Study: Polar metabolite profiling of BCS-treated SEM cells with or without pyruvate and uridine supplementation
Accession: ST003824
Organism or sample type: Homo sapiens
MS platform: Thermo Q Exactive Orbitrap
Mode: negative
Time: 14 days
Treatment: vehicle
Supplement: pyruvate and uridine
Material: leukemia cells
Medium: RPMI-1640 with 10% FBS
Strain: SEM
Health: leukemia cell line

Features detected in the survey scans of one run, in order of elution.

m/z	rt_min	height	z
297.082	12.30	6.9e4	-
521.956	12.30	6.5e4	-
115.004	12.32	1.0e6	-
306.985	12.32	9.2e5	1
364.991	12.32	8.0e5	-
168.984	12.32	5.8e5	-
138.986	12.32	5.7e5	-
108.992	12.32	4.8e5	-
107.991	12.32	4.6e5	-
167.989	12.32	4.5e5	-
458.902	12.32	4.3e5	-
592.940	12.32	4.0e5	-
393.048	12.32	3.4e5	-
396.001	12.32	3.1e5	-
460.900	12.32	2.7e5	-
351.057	12.32	2.3e5	-
375.038	12.32	1.7e5	-
73.029	12.32	1.7e5	-
123.992	12.32	1.6e5	-
278.999	12.32	1.5e5	-
367.052	12.32	1.4e5	-
259.961	12.32	1.0e5	-
275.964	12.32	9.3e4	-
506.991	12.32	9.0e4	-
369.000	12.32	7.6e4	-
197.999	12.35	1.2e6	-
125.002	12.35	7.9e5	-
219.968	12.35	6.4e5	-
125.995	12.35	5.7e5	-
251.470	12.35	3.0e5	-
214.985	12.35	2.2e5	-
503.946	12.35	2.2e5	-
229.959	12.35	2.1e5	-
166.054	12.35	1.9e5	-
402.011	12.35	1.5e5	-
639.941	12.35	1.5e5	-
94.995	12.35	1.4e5	-
411.996	12.35	1.2e5	-
434.935	12.35	1.1e5	-
223.133	12.35	9.1e4	-
269.212	12.35	9.1e4	-
135.986	12.37	6.4e5	-
154.996	12.37	4.9e5	-
139.994	12.37	3.8e5	-
247.009	12.37	3.1e5	-
154.994	12.37	2.5e5	-
96.004	12.37	2.1e5	-
125.007	12.37	2.1e5	-
187.098	12.37	1.3e5	-
392.904	12.37	1.1e5	-
290.968	12.37	7.6e4	-
359.025	12.37	6.8e4	-
456.917	12.37	6.6e4	-
226.018	12.40	6.6e5	1
154.003	12.40	5.1e5	-
197.969	12.40	3.8e5	-
198.007	12.40	3.1e5	-
98.490	12.40	2.0e5	-
381.049	12.40	1.9e5	1
237.125	12.40	1.4e5	-
166.040	12.40	1.2e5	-
279.233	12.40	1.0e5	-
161.046	12.40	9.9e4	-
146.025	12.40	8.9e4	-
268.991	12.40	8.1e4	-
234.872	12.40	7.9e4	-
431.030	12.40	7.5e4	-
363.038	12.40	6.4e4	-
462.926	12.40	6.2e4	-
275.013	12.40	6.1e4	-
143.108	12.42	8.7e5	-
121.029	12.42	7.6e5	-
212.002	12.42	7.2e5	-
80.965	12.42	6.4e5	-
153.990	12.42	4.6e5	-
185.155	12.42	1.8e5	-
157.051	12.42	1.4e5	-
161.036	12.42	1.2e5	-
440.945	12.42	1.1e5	-
294.179	12.42	9.6e4	-
263.475	12.42	7.9e4	-
328.925	12.42	7.8e4	-
304.079	12.42	6.9e4	-
305.052	12.42	6.0e4	-
396.960	12.45	3.2e5	-
257.981	12.45	2.7e5	-
185.082	12.45	1.7e5	-
166.044	12.45	1.3e5	-
278.998	12.45	1.2e5	-
96.960	12.45	1.2e5	-
114.020	12.45	1.0e5	-
242.176	12.45	7.8e4	-
259.984	12.45	5.7e4	-
344.978	12.45	5.3e4	-
85.029	12.48	4.3e5	-
112.988	12.48	2.1e5	-
201.113	12.48	1.0e5	-
159.066	12.48	9.5e4	-
220.147	12.48	7.7e4	-
213.150	12.48	7.0e4	-
116.080	12.48	6.5e4	-
286.919	12.50	2.4e5	1
349.041	12.50	2.0e5	-
133.014	12.50	1.2e5	-
259.961	12.50	1.0e5	-
339.057	12.50	1.0e5	-
354.960	12.50	7.6e4	-
240.060	12.50	6.9e4	-
275.013	12.50	6.5e4	-
143.035	12.50	6.2e4	-
385.063	12.50	5.6e4	-
319.031	12.53	2.3e5	1
359.043	12.53	1.8e5	-
351.057	12.53	1.6e5	-
174.013	12.53	1.6e5	-
175.032	12.53	8.2e4	-
103.040	12.53	8.0e4	-
111.020	12.53	7.1e4	-
276.983	12.53	6.9e4	-
227.129	12.53	6.7e4	-
98.967	12.53	6.4e4	-
193.008	12.53	6.0e4	-
224.028	12.53	5.9e4	-
119.035	12.53	5.8e4	-
373.039	12.53	5.7e4	-
187.061	12.53	5.5e4	-
113.036	12.53	5.4e4	-
87.045	12.55	3.9e5	-
158.127	12.55	1.1e5	-
173.082	12.55	1.1e5	-
142.999	12.55	1.0e5	-
183.103	12.55	8.9e4	-
170.995	12.55	8.5e4	-
152.035	12.55	7.5e4	-
461.057	12.58	1.0e5	-
205.160	12.58	9.6e4	-
150.002	12.58	7.6e4	-
159.103	12.58	7.3e4	-
167.038	12.58	7.2e4	-
92.025	12.58	6.0e4	-
223.134	12.58	5.8e4	-
169.123	12.58	5.7e4	-
89.024	12.60	7.9e5	-
147.030	12.60	4.4e5	-
185.112	12.60	1.1e5	-
213.186	12.60	1.1e5	-
163.062	12.60	1.1e5	-
175.015	12.60	7.0e4	-
127.040	12.60	6.4e4	-
422.088	12.63	1.1e5	-
113.061	12.63	7.5e4	-
144.111	12.65	9.1e4	-
367.052	12.67	1.1e5	1
99.009	12.68	4.5e5	-
93.019	12.68	8.8e4	-
565.098	12.68	7.7e4	1
99.045	12.71	5.7e4	-
116.983	12.76	7.6e5	-
75.009	12.76	5.9e5	-
179.056	12.76	7.9e4	-
125.024	12.81	2.1e5	-
392.047	12.81	1.8e5	-
172.025	12.84	3.6e5	-
337.041	12.84	1.2e5	1
135.045	12.84	6.5e4	-
356.026	12.86	9.9e4	-
312.036	12.89	7.0e5	1
257.981	12.89	1.2e5	-
238.870	12.94	6.6e5	-
137.036	12.94	8.8e4	-
271.473	12.94	8.1e4	2
350.045	12.96	8.5e4	-
499.849	12.96	5.4e4	-
156.895	12.99	2.4e5	-
579.028	12.99	2.2e5	-
161.894	12.99	1.6e5	-
543.952	13.01	2.9e5	-
521.983	13.02	6.4e5	1
237.871	13.02	5.8e5	-
160.893	13.02	2.5e5	-
159.894	13.02	2.3e5	-
164.896	13.02	1.4e5	-
158.893	13.02	1.3e5	-
236.870	13.04	3.7e5	-
240.871	13.04	9.6e5	-
234.872	13.04	5.4e5	-
239.871	13.04	3.8e5	-
162.893	13.04	3.6e5	-
242.873	13.04	3.5e5	-
544.954	13.04	8.0e4	-
189.004	13.07	1.2e6	1
349.042	13.07	5.7e5	-
318.848	13.09	1.4e5	-
316.848	13.09	8.1e4	-
312.849	13.11	6.2e4	-
208.976	13.12	7.5e4	-
315.849	13.14	7.5e4	-
347.026	13.15	3.5e5	-
199.098	13.15	8.0e4	-
167.038	13.22	5.6e4	-
215.997	13.30	9.7e4	-
337.041	13.30	5.7e4	-
232.925	13.46	5.8e4	-
231.948	13.48	1.3e5	-
356.976	13.58	5.5e4	-
153.112	13.59	1.3e5	-
345.058	13.61	1.7e5	1
240.051	13.64	6.3e5	1
216.051	13.64	2.0e5	-
444.943	13.64	1.5e5	-
146.046	13.64	7.7e4	-
284.041	13.64	5.8e4	-
229.976	13.64	5.5e4	-
386.009	13.64	5.5e4	-
663.116	13.66	2.1e5	1
447.942	13.66	2.1e5	1
424.036	13.66	1.4e5	1
441.943	13.66	1.2e5	1
358.018	13.66	7.1e4	-
121.029	13.66	7.5e5	-
342.045	13.66	7.4e5	1
364.027	13.66	1.7e5	-
159.528	13.66	1.6e5	2
445.942	13.66	1.4e5	-
502.013	13.66	1.2e5	1
685.100	13.66	1.1e5	1
98.025	13.66	1.1e5	-
446.943	13.66	1.1e5	-
172.062	13.66	6.1e4	-
289.020	13.71	8.3e4	-
115.076	13.97	7.3e5	-
178.060	14.05	1.1e5	-
347.026	14.08	1.4e5	-
131.083	14.10	5.0e5	1
195.086	14.10	2.7e5	-
369.198	14.10	1.5e5	-
200.174	14.10	6.1e4	-
138.093	14.13	1.8e5	-
235.079	14.13	8.3e4	-
182.109	14.13	5.8e4	-
156.078	14.13	5.7e4	-
379.207	14.15	1.1e5	-
183.113	14.15	1.2e6	-
205.095	14.15	1.2e5	-
115.076	14.33	7.3e5	-
121.029	14.33	6.8e5	-
99.009	14.33	3.7e5	-
274.950	14.33	5.5e4	-
116.928	14.36	6.1e5	-
117.929	14.38	6.0e4	-
194.906	14.41	7.3e5	-
272.883	14.41	2.1e5	-
195.906	14.46	1.1e5	-
254.982	14.54	3.8e5	1
112.988	14.54	1.7e5	-
112.937	14.57	5.4e4	-
198.954	14.62	7.5e4	-
258.921	14.80	1.1e5	-
214.000	14.90	6.3e4	-
167.038	14.90	5.4e4	-
96.977	14.96	8.3e4	-
115.076	14.98	7.9e5	-
121.029	14.98	7.1e5	-
101.061	14.98	3.5e5	1
254.982	14.98	1.3e5	-
238.892	15.16	9.3e4	-
101.061	15.27	2.8e5	-
121.029	15.29	6.6e5	-
213.982	15.29	2.6e5	1
378.988	15.29	6.5e4	-
112.988	15.32	1.9e5	-
432.942	15.32	6.0e4	-
75.009	15.34	4.5e5	-
137.941	15.34	8.0e4	-
115.076	15.37	7.3e5	-
444.948	15.52	1.2e5	-
335.008	15.55	5.5e4	-
141.002	15.58	9.0e4	-
135.945	15.63	1.7e5	-
111.009	15.71	3.3e5	-
351.003	15.71	6.4e4	1
121.029	15.76	6.3e5	-
271.987	15.81	9.9e4	-
232.925	15.81	8.9e4	-
406.903	15.96	1.2e5	-
363.977	15.99	6.5e4	-
173.958	16.05	5.8e4	-
231.974	16.07	5.3e4	-
115.076	16.20	6.8e5	-
154.947	16.20	1.8e5	-
166.054	16.25	1.9e5	-
156.943	16.25	9.7e4	-
172.958	16.28	5.4e5	-
121.029	16.44	6.3e5	-
115.076	16.54	6.8e5	-
328.925	16.57	1.7e5	-
93.019	16.67	6.8e4	-
115.076	16.75	6.9e5	-
250.948	16.80	1.3e5	-
99.009	16.85	3.2e5	-
112.988	16.85	1.5e5	-
172.970	16.90	9.3e4	-
112.988	17.14	1.1e5	-
222.915	17.14	7.4e4	-
121.029	17.16	6.7e5	-
254.919	17.16	8.2e4	-
314.886	17.16	7.7e4	-
115.076	17.27	6.8e5	-
115.076	17.43	6.8e5	-
87.045	17.43	3.1e5	-
394.965	17.45	6.8e5	1
154.960	17.45	7.0e4	-
306.985	17.50	6.0e4	-
94.993	17.53	2.4e5	-
99.009	17.58	2.8e5	-
244.906	17.61	6.6e4	-
204.913	17.63	7.2e4	-
310.878	17.65	6.9e4	-
416.842	17.66	5.3e4	-
115.076	17.74	7.3e5	-
87.045	17.74	3.6e5	-
105.019	17.74	2.5e5	-
118.041	17.74	9.6e4	-
167.038	17.74	5.6e4	-
121.029	17.76	6.6e5	-
99.009	17.76	3.0e5	-
129.031	17.81	9.6e4	-
115.004	17.81	9.2e4	-
124.001	17.84	1.4e5	-
112.988	17.84	1.3e5	-
143.108	17.86	8.3e5	-
82.975	17.86	5.0e5	-
162.953	17.86	2.3e5	-
375.869	17.86	6.6e4	-
328.879	17.86	5.7e4	-
600.817	17.86	5.6e4	-
384.875	17.91	6.6e4	-
129.019	17.91	3.7e5	-
150.962	17.91	3.4e5	-
388.887	17.91	1.5e5	-
140.934	17.91	1.4e5	-
200.957	17.91	1.2e5	-
127.002	17.91	1.1e5	-
412.886	17.91	8.3e4	-
315.402	17.91	8.0e4	-
378.886	17.91	7.1e4	-
500.815	17.91	5.8e4	-
162.951	17.94	1.6e5	-
228.916	17.94	1.5e5	-
394.852	17.94	1.5e5	-
103.412	17.94	1.4e5	-
182.923	17.94	1.4e5	-
966.016	17.94	1.3e5	-
402.372	17.94	9.9e4	-
401.076	17.94	5.6e4	-
286.890	17.96	3.3e5	-
190.955	17.96	1.1e6	-
362.891	17.96	8.3e5	-
180.926	17.96	4.1e5	-
246.898	17.96	3.8e5	-
220.179	17.96	2.5e5	-
79.865	17.96	2.3e5	-
122.962	17.96	1.8e5	-
832.744	17.96	1.7e5	-
372.894	17.96	1.2e5	-
401.088	17.96	9.4e4	-
87.974	17.96	7.5e4	-
350.870	17.96	6.6e4	-
523.865	17.96	6.1e4	-
369.386	17.96	5.7e4	-
164.978	17.99	1.1e6	-
296.920	17.99	1.0e6	-
348.888	17.99	9.7e5	-
272.921	17.99	9.5e5	-
228.943	17.99	4.6e5	-
162.966	17.99	4.5e5	-
352.863	17.99	3.4e5	-
167.961	17.99	2.9e5	-
392.855	17.99	2.3e5	-
789.742	17.99	2.0e5	-
458.827	17.99	1.8e5	-
168.962	17.99	1.6e5	-
92.022	17.99	1.5e5	-
122.025	17.99	1.4e5	-
498.819	17.99	1.2e5	-
392.938	17.99	1.1e5	-
116.962	17.99	1.1e5	-
527.330	17.99	9.6e4	-
85.752	17.99	9.4e4	-
253.927	17.99	8.5e4	-
72.535	17.99	7.5e4	-
615.810	17.99	6.7e4	-
418.903	17.99	6.3e4	-
654.302	17.99	6.1e4	-
352.945	17.99	5.9e4	-
400.661	17.99	5.6e4	-
526.828	18.00	7.9e5	-
334.929	18.00	1.6e5	-
294.876	18.00	1.2e5	-
614.304	18.00	7.4e4	-
